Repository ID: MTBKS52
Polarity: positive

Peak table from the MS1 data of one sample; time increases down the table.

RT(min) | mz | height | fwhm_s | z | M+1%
17.06 | 718.667 | 4.1e1 | 5 | - | -
17.06 | 730.669 | 3.9e1 | 3 | - | -
17.06 | 103.962 | 1.9e1 | 6 | - | -
17.06 | 538.497 | 6.1e1 | 21 | - | -
17.06 | 688.611 | 6.1e1 | 8 | - | -
17.06 | 581.536 | 5.9e1 | 10 | - | -
17.06 | 663.609 | 5.5e1 | 7 | - | -
17.06 | 569.549 | 3.9e1 | 6 | - | -
17.06 | 716.651 | 3.8e1 | 6 | - | -
17.06 | 722.624 | 3.4e1 | 6 | - | -
17.06 | 504.423 | 2.1e1 | 3 | - | -
17.06 | 888.452 | 1.8e1 | 3 | - | -
17.06 | 503.395 | 1.8e1 | 7 | - | -
17.06 | 492.414 | 1.7e1 | 9 | - | -
17.07 | 647.575 | 5.3e1 | 6 | - | -
17.07 | 443.297 | 4.2e1 | 3 | - | -
17.07 | 551.495 | 3.6e1 | 28 | - | -
17.07 | 683.578 | 3.5e1 | 6 | - | -
17.07 | 229.138 | 3.0e1 | 10 | - | -
17.07 | 500.487 | 1.8e1 | 3 | - | -
17.07 | 468.401 | 1.3e1 | 5 | - | -
17.08 | 577.506 | 5.8e1 | 5 | - | -
17.08 | 686.607 | 5.8e1 | 13 | - | -
17.08 | 553.511 | 4.5e1 | 7 | - | -
17.08 | 498.476 | 2.9e1 | 4 | - | -
17.08 | 229.133 | 2.8e1 | 4 | - | -
17.08 | 304.961 | 2.7e1 | 12 | - | -
17.09 | 690.641 | 5.8e1 | 4 | - | -
17.09 | 540.512 | 5.7e1 | 3 | - | -
17.09 | 710.617 | 4.2e1 | 5 | - | -
17.09 | 696.613 | 4.2e1 | 4 | - | -
17.09 | 629.537 | 3.9e1 | 2 | - | -
17.10 | 656.569 | 5.2e1 | 6 | - | -
17.10 | 579.515 | 5.1e1 | 3 | - | -
17.10 | 628.528 | 5.0e1 | 8 | - | -
17.10 | 718.642 | 5.0e1 | 5 | - | -
17.10 | 640.565 | 4.8e1 | 4 | - | -
17.10 | 526.497 | 4.5e1 | 6 | - | -
17.10 | 512.479 | 4.1e1 | 11 | - | -
17.10 | 738.640 | 3.1e1 | 5 | - | -
17.10 | 391.268 | 3.1e1 | 3 | - | -
17.11 | 605.529 | 5.9e1 | 13 | - | -
17.11 | 182.192 | 3.1e1 | 5 | - | -
17.11 | 362.914 | 2.9e1 | 6 | - | -
17.11 | 1104.662 | 1.5e1 | 6 | - | -
17.12 | 524.483 | 5.3e1 | 3 | - | -
17.12 | 273.158 | 4.0e1 | 3 | - | -
17.12 | 555.524 | 3.9e1 | 5 | - | -
17.12 | 760.681 | 3.7e1 | 7 | - | -
17.12 | 639.613 | 3.4e1 | 8 | - | -
17.12 | 709.635 | 2.9e1 | 4 | - | -
17.12 | 706.644 | 5.5e1 | 7 | - | -
17.12 | 614.517 | 5.3e1 | 11 | - | -
17.12 | 551.504 | 4.1e1 | 3 | - | -
17.12 | 669.575 | 3.8e1 | 3 | - | -
17.12 | 680.434 | 2.9e1 | 5 | - | -
17.12 | 197.974 | 1.2e1 | 5 | - | -
17.13 | 617.530 | 5.4e1 | 3 | - | -
17.13 | 695.462 | 4.8e1 | 6 | - | -
17.13 | 586.500 | 4.4e1 | 4 | - | -
17.13 | 549.480 | 3.9e1 | 10 | - | -
17.13 | 715.638 | 2.9e1 | 5 | - | -
17.13 | 810.698 | 1.0e1 | 5 | - | -
17.14 | 720.653 | 5.4e1 | 10 | - | -
17.14 | 700.616 | 5.2e1 | 4 | - | -
17.14 | 716.638 | 4.6e1 | 5 | - | -
17.14 | 558.465 | 3.0e1 | 5 | - | -
17.14 | 686.141 | 2.4e1 | 5 | - | -
17.14 | 786.714 | 2.1e1 | 7 | - | -
17.14 | 544.457 | 2.1e1 | 5 | - | -
17.14 | 528.421 | 1.7e1 | 2 | - | -
17.15 | 413.245 | 4.9e1 | 7 | - | -
17.15 | 689.609 | 4.9e1 | 6 | - | -
17.15 | 584.578 | 3.3e1 | 3 | - | -
17.16 | 560.479 | 5.7e1 | 10 | - | -
17.16 | 522.465 | 5.6e1 | 22 | - | -
17.16 | 339.327 | 3.4e1 | 6 | - | -
17.16 | 684.146 | 3.2e1 | 4 | - | -
17.16 | 498.874 | 2.7e1 | 2 | - | -
17.16 | 495.434 | 2.0e1 | 2 | - | -
17.16 | 508.896 | 1.2e1 | 5 | - | -
17.17 | 144.985 | 6.1e1 | 36 | - | -
17.17 | 675.597 | 5.8e1 | 6 | - | -
17.17 | 687.597 | 4.1e1 | 7 | - | -
17.17 | 508.453 | 3.2e1 | 3 | - | -
17.17 | 469.897 | 3.2e1 | 8 | - | -
17.17 | 494.438 | 2.8e1 | 12 | - | -
17.17 | 491.402 | 2.0e1 | 8 | - | -
17.17 | 623.386 | 1.9e1 | 5 | - | -
17.17 | 954.546 | 1.7e1 | 4 | - | -
17.17 | 553.519 | 4.7e1 | 7 | - | -
17.17 | 512.488 | 3.8e1 | 7 | - | -
17.17 | 443.305 | 3.7e1 | 3 | - | -
17.17 | 726.631 | 3.4e1 | 9 | - | -
17.17 | 699.587 | 2.9e1 | 5 | - | -
17.17 | 497.442 | 2.3e1 | 7 | - | -
17.18 | 642.541 | 5.9e1 | 17 | - | -
17.18 | 600.504 | 4.8e1 | 9 | - | -
17.18 | 643.556 | 3.6e1 | 8 | - | -
17.18 | 627.525 | 3.1e1 | 2 | - | -
17.18 | 719.655 | 3.0e1 | 7 | - | -
17.18 | 511.468 | 2.2e1 | 6 | - | -
17.18 | 103.964 | 1.7e1 | 9 | - | -
17.18 | 608.810 | 1.0e1 | 3 | - | -
17.19 | 540.518 | 6.2e1 | 5 | - | -
17.19 | 565.507 | 5.2e1 | 8 | - | -
17.19 | 677.622 | 5.2e1 | 14 | - | -
17.19 | 129.992 | 4.9e1 | 16 | - | -
17.19 | 534.461 | 4.8e1 | 8 | - | -
17.19 | 703.629 | 4.5e1 | 7 | - | -
17.19 | 625.606 | 4.2e1 | 8 | - | -
17.19 | 520.459 | 4.1e1 | 15 | - | -
17.19 | 569.536 | 3.8e1 | 5 | - | -
17.19 | 570.551 | 3.5e1 | 4 | - | -
17.19 | 544.450 | 3.1e1 | 6 | - | -
17.19 | 735.569 | 2.6e1 | 4 | - | -
17.19 | 393.287 | 2.3e1 | 10 | - | -
17.19 | 488.343 | 1.9e1 | 6 | - | -
17.19 | 806.717 | 1.7e1 | 3 | - | -
17.20 | 656.560 | 5.7e1 | 12 | - | -
17.20 | 668.592 | 5.2e1 | 5 | - | -
17.20 | 443.310 | 5.1e1 | 8 | - | -
17.20 | 736.656 | 3.9e1 | 4 | - | -
17.20 | 569.549 | 3.0e1 | 5 | - | -
17.20 | 571.446 | 2.4e1 | 6 | - | -
17.20 | 831.549 | 1.3e1 | 6 | - | -
17.20 | 476.404 | 1.0e1 | 5 | - | -
17.21 | 684.585 | 5.5e1 | 22 | - | -
17.21 | 452.384 | 1.8e1 | 5 | - | -
17.21 | 490.403 | 1.6e1 | 6 | - | -
17.21 | 136.028 | 1.1e1 | 5 | - | -
17.22 | 603.514 | 5.5e1 | 8 | - | -
17.22 | 546.460 | 4.6e1 | 16 | - | -
17.22 | 539.498 | 4.5e1 | 15 | - | -
17.22 | 401.921 | 3.5e1 | 3 | - | -
17.22 | 102.133 | 3.3e1 | 19 | - | -
17.22 | 518.434 | 2.6e1 | 8 | - | -
17.22 | 149.937 | 1.7e1 | 5 | - | -
17.23 | 591.526 | 6.0e1 | 7 | - | -
17.23 | 595.546 | 5.9e1 | 16 | - | -
17.23 | 716.632 | 5.5e1 | 5 | - | -
17.23 | 675.605 | 5.4e1 | 4 | - | -
17.23 | 597.571 | 4.4e1 | 4 | - | -
17.23 | 750.691 | 4.1e1 | 6 | - | -
17.23 | 496.455 | 4.1e1 | 7 | - | -
17.23 | 712.617 | 3.8e1 | 10 | - | -
17.23 | 469.904 | 3.6e1 | 10 | - | -
17.23 | 559.469 | 2.4e1 | 7 | - | -
17.23 | 563.494 | 5.0e1 | 16 | - | -
17.23 | 549.479 | 4.7e1 | 16 | - | -
17.23 | 657.551 | 4.5e1 | 5 | - | -
17.23 | 641.540 | 3.5e1 | 3 | - | -
17.23 | 613.487 | 3.5e1 | 4 | - | -
17.24 | 645.560 | 5.7e1 | 6 | - | -
17.24 | 273.161 | 5.2e1 | 14 | - | -
17.24 | 714.630 | 5.1e1 | 4 | - | -
17.24 | 443.302 | 4.8e1 | 4 | - | -
17.24 | 567.537 | 4.3e1 | 7 | - | -
17.24 | 766.671 | 3.3e1 | 5 | - | -
17.24 | 525.472 | 3.0e1 | 6 | - | -
17.24 | 197.972 | 2.0e1 | 8 | - | -
17.24 | 769.671 | 1.6e1 | 4 | - | -
17.25 | 567.525 | 5.5e1 | 7 | - | -
17.25 | 663.619 | 5.2e1 | 4 | - | -
17.25 | 526.501 | 4.8e1 | 4 | - | -
17.25 | 629.520 | 4.4e1 | 4 | - | -
17.25 | 413.261 | 4.2e1 | 6 | - | -
17.26 | 581.541 | 5.9e1 | 13 | - | -
17.26 | 482.432 | 3.4e1 | 5 | - | -
17.27 | 522.466 | 4.8e1 | 4 | - | -
17.27 | 570.549 | 4.2e1 | 4 | - | -
17.27 | 698.629 | 4.0e1 | 5 | - | -
17.27 | 547.460 | 3.3e1 | 5 | - | -
17.27 | 533.453 | 3.3e1 | 12 | - | -
17.27 | 734.747 | 2.4e1 | 4 | - | -
17.27 | 103.961 | 2.0e1 | 7 | - | -
17.27 | 102.097 | 2.0e1 | 7 | - | -
17.27 | 500.499 | 2.0e1 | 5 | - | -
17.28 | 679.623 | 5.8e1 | 5 | - | -
17.28 | 710.622 | 5.3e1 | 3 | - | -
17.28 | 537.892 | 2.2e1 | 5 | - | -
17.28 | 657.567 | 5.2e1 | 5 | - | -
17.28 | 560.479 | 5.2e1 | 7 | - | -
17.28 | 613.479 | 2.7e1 | 5 | - | -
17.28 | 507.438 | 2.0e1 | 4 | - | -
17.28 | 365.868 | 2.0e1 | 6 | - | -
17.29 | 670.572 | 5.9e1 | 11 | - | -
17.29 | 627.514 | 4.5e1 | 12 | - | -
17.29 | 545.464 | 1.7e1 | 6 | - | -
17.29 | 781.647 | 1.1e1 | 4 | - | -
17.30 | 591.523 | 6.0e1 | 4 | - | -
17.30 | 654.579 | 4.5e1 | 5 | - | -
17.30 | 583.553 | 4.0e1 | 3 | - | -
17.30 | 764.666 | 3.6e1 | 3 | - | -
17.30 | 575.370 | 3.0e1 | 5 | - | -
17.30 | 683.572 | 2.8e1 | 3 | - | -
17.30 | 673.844 | 1.7e1 | 3 | - | -
17.31 | 631.546 | 6.1e1 | 6 | - | -
17.31 | 621.571 | 6.0e1 | 5 | - | -
17.31 | 661.593 | 5.3e1 | 5 | - | -
